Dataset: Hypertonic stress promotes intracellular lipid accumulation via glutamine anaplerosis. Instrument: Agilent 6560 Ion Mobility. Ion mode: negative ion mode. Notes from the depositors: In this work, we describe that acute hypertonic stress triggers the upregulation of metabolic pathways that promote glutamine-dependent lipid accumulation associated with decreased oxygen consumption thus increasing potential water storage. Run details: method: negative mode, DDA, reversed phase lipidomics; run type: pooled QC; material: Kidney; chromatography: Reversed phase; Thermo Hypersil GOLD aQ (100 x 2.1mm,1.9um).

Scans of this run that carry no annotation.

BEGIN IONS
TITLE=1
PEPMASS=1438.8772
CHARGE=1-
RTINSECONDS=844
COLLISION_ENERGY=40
100.036 5
114.056 4
193.091 3
257.884 1
290.087 5
291.692 1
457.366 1
615.734 1
1145.231 2
1147.787 2
1240.801 1
1263.120 2
1395.979 2
1438.876 100
END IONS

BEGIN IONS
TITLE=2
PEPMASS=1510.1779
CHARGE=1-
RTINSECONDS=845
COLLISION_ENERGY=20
704.562 17
705.561 6
730.569 30
731.570 12
732.571 8
764.581 86
765.491 4
765.582 31
788.546 6
789.540 15
790.594 100
791.599 20
791.637 7
792.054 4
792.604 12
793.608 8
1449.955 4
1450.125 9
1451.150 3
1463.008 8
1463.863 5
1510.178 49
END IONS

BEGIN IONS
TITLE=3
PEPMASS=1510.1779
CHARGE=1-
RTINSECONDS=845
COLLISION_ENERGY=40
255.203 3
255.229 19
303.229 6
329.247 4
448.317 4
703.532 4
704.560 94
705.556 4
730.576 100
731.582 21
732.581 6
732.628 3
733.578 4
764.576 29
765.581 4
771.567 6
789.553 7
790.600 33
791.601 6
898.358 5
1022.049 10
1450.147 3
END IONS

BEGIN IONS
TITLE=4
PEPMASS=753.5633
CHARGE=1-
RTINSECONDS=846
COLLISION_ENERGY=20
289.286 2
293.001 4
304.241 11
306.248 9
307.263 36
308.264 18
308.343 3
309.097 1
310.282 4
333.279 58
333.346 1
334.283 22
419.274 1
436.293 5
462.301 3
463.304 5
465.320 3
490.945 5
508.994 5
567.016 2
649.007 3
753.563 100
END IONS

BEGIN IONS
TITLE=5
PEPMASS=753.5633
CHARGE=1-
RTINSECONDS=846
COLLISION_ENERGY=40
140.010 44
255.234 10
304.232 12
305.258 10
307.265 100
308.221 5
308.265 100
333.281 97
334.282 95
335.291 20
336.299 5
379.392 22
386.002 6
406.288 6
407.428 13
436.280 9
437.284 7
445.289 24
447.303 16
463.304 7
512.011 12
529.000 6
END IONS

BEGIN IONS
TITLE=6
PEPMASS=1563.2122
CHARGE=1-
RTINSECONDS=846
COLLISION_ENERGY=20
417.239 7
730.575 20
731.581 10
756.597 21
758.474 4
758.525 3
768.554 7
790.603 48
791.598 100
791.701 4
793.591 3
815.598 5
816.526 7
816.614 85
817.529 4
817.616 60
817.970 4
818.524 8
845.632 4
1032.928 4
1503.197 9
1563.214 67
END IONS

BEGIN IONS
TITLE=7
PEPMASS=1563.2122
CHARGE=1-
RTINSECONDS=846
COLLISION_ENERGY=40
281.247 19
728.521 6
730.571 59
731.473 6
731.579 100
731.640 6
731.932 4
756.594 66
757.125 4
757.596 34
758.590 6
758.617 5
761.515 8
768.552 10
782.572 7
788.536 5
790.593 13
791.366 4
791.594 16
809.582 5
816.616 30
817.612 24
END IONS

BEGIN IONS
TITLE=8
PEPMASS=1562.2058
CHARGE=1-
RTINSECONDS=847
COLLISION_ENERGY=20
122.985 4
625.026 5
728.563 6
730.566 25
731.569 7
756.585 10
757.441 7
757.598 4
785.609 4
788.558 5
790.595 73
791.598 6
792.592 8
815.616 7
816.270 4
816.610 100
817.613 10
819.024 4
1016.378 4
1503.112 7
1503.204 5
1562.212 51
END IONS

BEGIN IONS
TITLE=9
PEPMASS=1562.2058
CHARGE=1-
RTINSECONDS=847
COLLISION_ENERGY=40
281.247 17
420.268 4
627.176 3
702.512 3
728.566 5
730.574 72
731.581 29
754.572 8
755.572 7
756.515 4
756.590 100
757.554 9
757.599 18
788.537 7
789.544 8
790.596 35
814.591 7
816.610 26
817.616 8
1344.058 4
1502.198 8
1513.214 6
END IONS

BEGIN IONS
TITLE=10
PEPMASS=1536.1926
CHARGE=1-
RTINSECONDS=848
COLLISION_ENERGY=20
730.570 9
730.676 3
756.596 4
764.581 10
788.528 5
788.558 5
789.545 5
790.531 2
790.597 100
791.507 2
791.598 25
792.584 3
816.611 9
817.618 5
1476.170 9
1477.186 2
1536.187 47
END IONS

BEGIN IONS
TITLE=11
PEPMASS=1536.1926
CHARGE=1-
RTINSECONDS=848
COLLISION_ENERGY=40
281.247 3
704.559 6
730.373 3
730.508 5
730.575 100
730.688 2
731.206 2
731.521 4
731.580 19
732.581 4
756.591 9
758.575 3
759.607 3
789.542 5
789.587 2
790.548 9
790.595 39
791.594 5
END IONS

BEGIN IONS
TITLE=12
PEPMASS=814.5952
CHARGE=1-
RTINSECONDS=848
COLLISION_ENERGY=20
152.993 16
281.248 47
283.263 18
305.247 25
306.246 8
307.260 31
309.280 16
404.993 8
419.229 7
419.254 23
420.255 9
437.262 11
464.316 11
472.323 10
490.320 9
727.521 45
728.531 29
746.568 13
754.574 100
755.582 25
757.588 9
778.706 7
END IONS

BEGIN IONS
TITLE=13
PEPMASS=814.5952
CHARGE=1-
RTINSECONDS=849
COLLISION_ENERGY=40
150.979 13
152.995 40
253.219 16
281.246 100
282.251 16
283.263 77
284.264 11
305.248 17
307.265 96
307.731 12
307.866 7
308.263 15
309.277 12
337.312 13
370.016 9
377.243 8
446.299 7
464.323 10
482.024 9
586.003 6
621.006 8
754.558 13
END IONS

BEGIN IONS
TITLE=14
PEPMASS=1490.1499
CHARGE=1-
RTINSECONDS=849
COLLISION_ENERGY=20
281.248 9
744.554 100
745.561 10
1490.147 50
END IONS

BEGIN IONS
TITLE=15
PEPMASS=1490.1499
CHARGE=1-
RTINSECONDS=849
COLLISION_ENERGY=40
281.247 16
283.265 5
480.303 3
744.554 100
745.557 9
END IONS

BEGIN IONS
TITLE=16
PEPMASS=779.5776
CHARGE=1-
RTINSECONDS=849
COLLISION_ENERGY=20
290.293 5
330.254 13
332.263 8
333.280 49
334.282 71
334.661 2
335.165 3
360.298 5
445.286 8
462.301 2
463.706 3
466.317 2
469.203 1
469.332 3
568.054 3
606.625 6
719.538 3
745.679 2
747.959 2
779.578 100
END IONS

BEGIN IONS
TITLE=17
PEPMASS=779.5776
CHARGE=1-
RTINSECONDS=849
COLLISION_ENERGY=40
122.000 8
140.011 7
163.073 9
164.154 6
196.035 7
255.233 5
273.841 3
281.245 8
315.264 15
331.263 9
332.272 9
333.278 100
334.281 52
334.376 3
334.770 3
359.292 2
439.989 6
445.285 5
462.303 13
463.305 12
466.339 6
661.649 10
END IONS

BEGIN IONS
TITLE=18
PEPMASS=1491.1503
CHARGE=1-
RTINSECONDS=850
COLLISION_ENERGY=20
281.252 6
744.554 61
745.104 3
745.559 100
746.553 3
1491.155 80
END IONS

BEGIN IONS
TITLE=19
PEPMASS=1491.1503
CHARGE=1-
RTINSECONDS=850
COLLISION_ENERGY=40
281.247 25
282.253 5
283.266 15
284.271 2
480.310 5
744.484 2
744.555 88
745.557 100
746.557 9
959.994 3
1464.896 2
END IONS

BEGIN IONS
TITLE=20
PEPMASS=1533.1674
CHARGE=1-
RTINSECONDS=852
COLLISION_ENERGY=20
240.586 2
281.244 3
378.309 5
744.556 56
745.560 44
746.009 1
746.554 3
754.573 2
788.540 6
790.584 3
951.012 2
1517.234 2
1533.165 100
END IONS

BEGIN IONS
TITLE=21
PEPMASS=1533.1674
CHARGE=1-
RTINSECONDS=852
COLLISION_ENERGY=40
281.247 14
282.251 11
283.264 11
333.279 3
480.309 3
485.398 2
730.579 2
744.554 79
745.559 100
746.564 7
779.582 2
788.538 4
1533.160 7
END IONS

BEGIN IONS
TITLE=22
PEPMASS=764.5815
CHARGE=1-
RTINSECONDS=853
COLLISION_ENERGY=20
227.204 6
255.234 22
256.235 3
448.322 3
466.328 8
524.976 2
704.557 100
705.356 2
705.562 9
747.075 3
764.586 4
END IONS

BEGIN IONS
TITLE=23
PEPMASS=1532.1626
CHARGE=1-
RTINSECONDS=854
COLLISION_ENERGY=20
281.143 3
281.245 5
283.263 5
728.557 2
744.553 80
744.692 2
745.554 12
745.627 2
1532.162 100
END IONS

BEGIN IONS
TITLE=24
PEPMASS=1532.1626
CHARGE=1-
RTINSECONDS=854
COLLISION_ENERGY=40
281.248 12
283.261 6
744.555 100
745.560 13
END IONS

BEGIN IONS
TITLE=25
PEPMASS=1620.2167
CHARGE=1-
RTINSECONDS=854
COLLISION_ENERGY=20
772.587 21
784.818 2
832.608 100
833.611 9
1560.193 4
1620.212 33
END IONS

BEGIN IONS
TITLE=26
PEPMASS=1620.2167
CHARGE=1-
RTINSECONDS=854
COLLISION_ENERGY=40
281.251 19
283.263 4
420.176 3
508.347 3
772.586 100
773.515 3
773.591 8
774.357 2
832.606 53
833.602 7
1561.199 3
END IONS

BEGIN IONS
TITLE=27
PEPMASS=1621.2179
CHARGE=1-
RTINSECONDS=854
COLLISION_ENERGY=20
132.193 5
235.512 3
255.211 3
733.695 3
772.581 25
773.486 4
773.592 19
773.842 2
807.606 3
832.606 79
832.803 2
833.608 100
834.615 12
835.021 2
1331.641 3
1561.201 7
1603.025 2
1621.215 78
END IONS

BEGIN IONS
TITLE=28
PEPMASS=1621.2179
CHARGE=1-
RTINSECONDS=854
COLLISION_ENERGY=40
281.245 9
283.263 9
337.305 4
702.519 3
772.588 100
773.532 8
773.588 79
774.593 7
799.596 2
832.608 45
833.611 34
834.616 3
858.616 2
END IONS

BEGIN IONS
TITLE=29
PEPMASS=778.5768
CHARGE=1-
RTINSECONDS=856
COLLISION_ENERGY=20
255.234 13
256.232 5
269.243 2
331.264 100
331.932 3
332.271 2
333.277 26
359.297 17
447.090 2
464.313 10
465.314 3
466.318 10
575.004 5
718.568 6
778.574 100
END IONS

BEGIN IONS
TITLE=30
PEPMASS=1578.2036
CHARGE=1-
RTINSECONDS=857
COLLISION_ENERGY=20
281.242 9
309.283 7
704.556 5
729.544 4
730.570 33
744.604 4
772.584 24
773.591 12
788.551 11
789.545 17
790.551 15
790.590 64
791.537 3
791.613 3
830.573 12
832.609 100
833.620 12
858.632 4
1434.230 3
1518.176 7
1560.161 4
1578.204 47
END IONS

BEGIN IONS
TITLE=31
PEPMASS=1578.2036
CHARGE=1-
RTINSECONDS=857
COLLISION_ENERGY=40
255.237 6
284.261 5
420.256 4
491.083 3
701.514 7
702.518 6
730.576 69
731.040 11
731.574 8
772.586 100
772.711 3
773.524 4
773.589 20
788.536 9
789.543 12
790.594 54
791.547 9
798.595 5
816.613 5
818.212 4
832.604 37
833.597 5
END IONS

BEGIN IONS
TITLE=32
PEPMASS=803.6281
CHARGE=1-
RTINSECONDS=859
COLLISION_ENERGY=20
255.232 2
281.249 7
438.276 5
519.347 3
572.990 3
698.553 2
715.534 2
716.530 4
743.501 2
743.609 100
743.716 3
744.559 8
744.610 21
803.628 3
END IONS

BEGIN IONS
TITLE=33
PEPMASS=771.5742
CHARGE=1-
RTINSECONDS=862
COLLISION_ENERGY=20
253.216 12
254.225 7
282.146 2
282.251 35
307.265 97
308.267 15
309.276 26
338.309 15
451.260 4
480.299 3
504.294 7
524.029 3
562.016 3
563.006 20
577.821 4
666.092 3
771.573 100
END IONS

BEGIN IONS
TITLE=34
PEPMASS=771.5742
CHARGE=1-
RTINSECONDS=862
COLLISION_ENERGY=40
112.050 15
140.009 13
141.012 10
196.040 18
198.079 5
214.990 11
253.215 14
254.222 11
255.229 14
256.234 12
281.251 7
282.253 63
283.260 61
284.273 20
307.261 100
308.266 66
309.277 14
310.285 6
336.292 6
337.306 14
338.313 20
480.303 11
END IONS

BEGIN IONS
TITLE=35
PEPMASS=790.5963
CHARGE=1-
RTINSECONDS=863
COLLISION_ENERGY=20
253.220 3
255.233 16
281.249 26
283.262 2
466.326 10
494.367 3
702.508 3
703.522 7
730.401 3
730.575 100
730.693 3
731.571 7
731.602 6
773.094 3
END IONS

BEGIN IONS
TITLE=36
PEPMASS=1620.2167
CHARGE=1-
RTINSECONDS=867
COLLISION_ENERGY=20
690.659 2
743.596 2
772.584 18
806.672 2
830.651 3
831.654 4
832.608 100
833.205 2
833.614 7
833.721 3
878.591 4
1560.190 2
1561.180 3
1620.219 43
END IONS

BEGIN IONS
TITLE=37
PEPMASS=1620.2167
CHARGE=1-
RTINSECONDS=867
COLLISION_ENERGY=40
281.254 7
283.267 7
770.619 4
771.628 6
772.588 100
773.586 16
822.557 3
830.645 5
831.659 2
832.608 35
833.622 3
859.518 2
END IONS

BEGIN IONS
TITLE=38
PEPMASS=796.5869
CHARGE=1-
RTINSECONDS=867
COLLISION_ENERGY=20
260.992 4
279.228 4
283.264 35
307.274 5
333.280 100
333.878 2
334.104 3
386.985 3
458.274 3
480.308 8
506.023 5
530.326 3
592.966 4
691.011 4
737.051 12
796.589 67
END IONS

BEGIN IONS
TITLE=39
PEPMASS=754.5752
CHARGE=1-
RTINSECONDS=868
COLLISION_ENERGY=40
164.077 7
177.088 5
198.003 12
199.787 8
261.256 7
294.998 8
305.252 100
307.268 5
331.015 6
333.277 13
334.285 5
340.980 11
349.003 11
413.005 4
420.284 5
438.308 7
445.007 5
448.317 8
448.334 4
466.326 15
488.990 10
498.017 8
END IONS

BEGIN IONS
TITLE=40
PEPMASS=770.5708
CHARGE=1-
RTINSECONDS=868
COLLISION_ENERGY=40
178.026 6
253.213 15
277.003 9
281.250 10
283.265 36
283.322 2
290.263 2
307.265 100
307.329 3
308.264 9
309.282 9
311.294 9
337.313 3
340.135 3
401.252 8
416.003 3
480.067 3
553.019 3
601.993 3
END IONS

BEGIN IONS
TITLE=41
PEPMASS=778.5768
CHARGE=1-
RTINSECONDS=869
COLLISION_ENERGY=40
133.011 66
140.012 20
164.992 25
196.040 60
196.207 17
205.196 25
227.200 51
241.218 44
242.996 17
255.234 74
259.244 66
269.253 52
295.299 28
303.228 100
331.265 92
355.002 23
401.257 22
436.285 32
474.333 45
488.974 31
592.969 20
595.062 23
END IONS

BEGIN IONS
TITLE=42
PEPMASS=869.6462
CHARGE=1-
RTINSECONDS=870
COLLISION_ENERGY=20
305.014 5
333.279 12
334.291 3
421.258 4
563.542 6
707.560 5
725.985 2
808.615 3
809.627 100
810.622 11
851.058 5
869.642 7
END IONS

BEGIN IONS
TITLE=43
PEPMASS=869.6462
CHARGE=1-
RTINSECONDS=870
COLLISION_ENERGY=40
114.987 11
219.138 8
234.226 14
254.976 6
290.292 11
305.243 9
306.251 6
309.271 6
331.263 19
333.280 100
334.278 41
335.293 12
359.295 14
360.294 17
478.985 6
493.331 10
539.005 6
613.871 6
669.387 5
685.976 12
706.017 15
809.620 16
END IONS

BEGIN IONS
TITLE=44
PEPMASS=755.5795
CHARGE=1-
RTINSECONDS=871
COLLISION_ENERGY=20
267.005 8
300.004 6
305.248 87
306.081 3
306.252 67
309.279 19
310.283 12
358.985 3
377.205 2
408.477 5
418.267 6
423.272 7
448.321 7
524.430 4
574.996 5
607.061 6
612.007 8
632.039 4
755.577 100
END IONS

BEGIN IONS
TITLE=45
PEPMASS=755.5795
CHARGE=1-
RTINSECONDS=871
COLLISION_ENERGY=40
108.990 24
140.008 10
305.250 100
306.251 97
306.787 13
307.259 18
309.277 55
310.285 50
333.276 48
334.285 36
334.679 10
383.997 33
388.999 26
403.727 12
405.279 11
448.318 18
449.321 35
451.991 19
466.327 55
467.325 47
519.991 24
527.994 14
END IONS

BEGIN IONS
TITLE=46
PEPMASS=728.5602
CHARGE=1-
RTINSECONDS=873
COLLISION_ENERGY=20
281.246 37
282.252 3
307.268 7
309.279 73
309.741 2
310.283 6
310.353 2
418.272 7
436.277 3
438.297 3
461.014 3
464.319 11
524.965 2
728.559 100
END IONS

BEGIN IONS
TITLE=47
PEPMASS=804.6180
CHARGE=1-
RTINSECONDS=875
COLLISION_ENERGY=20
255.232 4
256.235 12
281.245 18
282.244 3
295.265 23
425.996 5
464.309 7
600.993 3
635.012 6
648.415 5
685.047 5
744.599 100
744.781 2
745.539 3
745.596 12
764.068 3
768.668 6
785.078 2
804.611 13
END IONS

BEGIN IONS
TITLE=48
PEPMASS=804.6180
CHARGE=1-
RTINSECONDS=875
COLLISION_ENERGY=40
168.045 44
196.032 6
255.232 48
269.245 14
281.165 6
281.249 91
281.342 8
282.248 7
295.263 100
296.270 13
309.284 6
332.030 10
357.272 5
380.261 5
466.335 5
497.987 7
507.975 11
660.060 14
673.525 9
743.595 9
744.609 54
744.692 5
END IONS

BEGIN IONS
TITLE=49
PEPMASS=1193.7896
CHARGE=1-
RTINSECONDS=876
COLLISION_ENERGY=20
255.235 3
263.240 2
945.666 2
1147.782 100
1147.962 2
1148.658 2
1148.786 29
END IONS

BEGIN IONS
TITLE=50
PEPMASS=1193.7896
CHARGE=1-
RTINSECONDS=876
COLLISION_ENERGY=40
100.039 7
112.037 2
150.034 3
179.053 5
189.964 4
202.068 3
304.100 3
466.161 2
652.021 2
728.557 3
744.740 4
782.643 3
834.016 3
944.702 27
945.668 4
1147.784 100
1148.784 19
END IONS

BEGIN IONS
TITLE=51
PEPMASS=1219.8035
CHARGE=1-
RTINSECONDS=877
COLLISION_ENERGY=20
248.972 2
770.908 3
1173.797 100
1174.440 2
1174.798 17
END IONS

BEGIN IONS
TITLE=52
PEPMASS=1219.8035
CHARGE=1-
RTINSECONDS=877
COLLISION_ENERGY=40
100.044 4
102.015 5
113.021 5
160.936 3
161.042 3
161.173 3
220.081 5
262.084 4
282.982 5
617.614 4
648.062 5
720.051 4
808.667 3
809.683 3
905.811 5
909.046 4
941.893 5
970.723 23
971.721 3
976.045 3
1173.799 100
1174.798 12
END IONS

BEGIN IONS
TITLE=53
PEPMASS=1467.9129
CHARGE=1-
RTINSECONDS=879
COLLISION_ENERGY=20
785.579 1
973.721 2
1105.750 1
1200.056 2
1223.789 2
1467.909 100
END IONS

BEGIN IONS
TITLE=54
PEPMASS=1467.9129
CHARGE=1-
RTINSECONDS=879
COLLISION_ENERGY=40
290.088 7
291.088 3
300.995 1
330.991 2
738.493 1
792.660 1
973.736 4
975.338 1
1018.151 1
1040.039 1
1141.539 1
1175.797 2
1176.795 4
1176.838 2
1177.814 1
1270.043 1
1331.520 2
1408.173 1
1423.917 1
1458.934 1
1467.912 100
END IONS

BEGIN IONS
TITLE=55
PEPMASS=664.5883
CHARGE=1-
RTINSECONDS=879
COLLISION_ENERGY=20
197.024 3
362.987 11
380.350 9
383.009 10
399.991 11
453.203 5
504.900 2
507.397 5
519.052 2
525.958 5
540.998 2
588.554 2
618.584 100
618.993 3
619.568 8
620.601 2
621.251 3
621.397 4
625.623 2
644.074 5
647.597 10
END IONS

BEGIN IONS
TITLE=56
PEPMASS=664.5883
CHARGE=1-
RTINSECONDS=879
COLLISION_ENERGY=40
154.990 45
167.143 47
268.265 54
319.301 33
362.342 78
363.165 6
363.342 23
363.987 27
368.007 17
378.344 36
393.144 8
402.030 11
410.982 6
430.978 14
435.361 3
511.853 3
568.626 4
570.668 17
584.530 9
586.565 47
646.621 100
647.596 22
END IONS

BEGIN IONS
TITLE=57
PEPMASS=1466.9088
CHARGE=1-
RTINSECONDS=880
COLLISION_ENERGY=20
119.031 2
290.085 2
1430.948 3
1466.908 100
END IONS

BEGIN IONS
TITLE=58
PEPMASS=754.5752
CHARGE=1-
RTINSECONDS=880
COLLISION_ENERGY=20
281.246 8
304.241 1
307.261 4
309.281 25
335.296 52
335.361 1
336.294 3
337.312 2
376.228 2
418.269 5
436.278 6
444.281 3
462.257 3
462.298 4
464.310 2
629.001 3
751.319 1
754.577 100
END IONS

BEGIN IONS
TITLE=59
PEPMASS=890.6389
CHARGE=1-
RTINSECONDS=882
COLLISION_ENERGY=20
127.039 2
282.065 1
311.279 2
383.734 3
453.978 2
549.061 3
566.994 2
582.982 1
714.839 3
729.065 1
730.629 1
737.164 2
755.575 4
758.589 1
767.042 2
810.001 2
844.710 1
890.641 100
END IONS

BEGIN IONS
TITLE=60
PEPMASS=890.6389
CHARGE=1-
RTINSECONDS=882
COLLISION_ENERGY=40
140.012 5
241.007 2
293.017 2
428.003 3
458.981 1
527.025 3
601.027 1
784.751 1
850.136 4
850.190 1
885.211 1
890.637 100
END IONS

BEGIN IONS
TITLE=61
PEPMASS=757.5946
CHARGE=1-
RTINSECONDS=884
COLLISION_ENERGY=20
281.248 9
308.263 4
309.279 51
309.386 2
310.282 35
335.290 12
336.296 31
337.309 4
338.316 10
338.393 2
428.998 8
447.295 3
464.315 4
465.323 3
493.013 9
499.002 3
546.977 8
554.006 2
581.091 6
613.026 2
694.120 2
757.591 100
END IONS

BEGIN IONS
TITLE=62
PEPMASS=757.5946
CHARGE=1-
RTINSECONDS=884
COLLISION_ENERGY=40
140.008 4
158.040 14
181.797 3
309.240 7
309.280 100
310.285 60
311.284 10
335.294 20
336.299 19
337.307 21
338.323 2
346.007 8
351.318 5
420.290 9
422.037 5
438.299 14
444.999 5
446.309 4
447.293 7
464.315 8
END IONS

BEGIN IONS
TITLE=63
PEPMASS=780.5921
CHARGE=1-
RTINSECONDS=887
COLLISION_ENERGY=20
179.159 9
256.235 4
307.261 4
333.278 28
335.296 86
335.355 3
335.871 2
337.308 8
361.308 26
363.324 2
418.275 12
444.295 4
462.293 4
482.316 6
516.998 11
596.018 6
597.018 6
615.026 3
616.996 8
720.571 5
762.900 2
780.591 100
END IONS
